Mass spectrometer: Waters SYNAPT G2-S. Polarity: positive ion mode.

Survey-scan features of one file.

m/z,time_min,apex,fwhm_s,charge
378.857,0.16,1.5e3,6,-
678.796,0.17,1.3e3,7,-
132.903,0.17,1.3e3,6,-
161.010,0.17,1.2e3,8,-
514.812,0.21,1.4e3,8,-
495.308,0.21,1.3e3,8,-
546.800,0.24,1.5e3,11,-
270.978,0.24,1.1e3,10,-
274.940,0.26,1.5e3,12,-
194.953,0.26,1.5e3,4,-
182.190,0.26,1.1e3,10,-
694.632,0.28,1.5e3,5,-
327.224,0.29,1.4e3,9,-
193.122,0.31,1.5e3,10,-
411.397,0.31,1.2e3,9,-
351.110,0.36,5.9e3,15,-
321.700,0.36,3.2e3,7,-
321.522,0.36,3.1e3,13,-
321.311,0.36,2.8e3,6,-
232.888,0.36,2.5e3,17,-
231.111,0.36,2.3e3,13,-
258.897,0.36,1.9e3,17,-
292.022,0.36,1.6e3,13,-
337.131,0.38,2.2e5,13,1
313.155,0.38,4.2e4,10,1
353.095,0.38,1.8e4,9,1
371.160,0.38,7.2e3,13,1
259.105,0.38,6.9e3,10,-
257.105,0.38,6.6e3,13,-
305.183,0.38,6.4e3,9,-
451.115,0.38,6.2e3,10,-
96.045,0.38,6.2e3,10,-
659.262,0.38,3.7e3,7,-
291.111,0.38,3.7e3,17,-
299.712,0.38,3.7e3,8,-
177.390,0.38,3.6e3,7,-
290.024,0.38,3.3e3,14,-
321.630,0.38,3.1e3,9,-
321.504,0.38,3.0e3,9,-
245.127,0.38,2.2e3,10,-
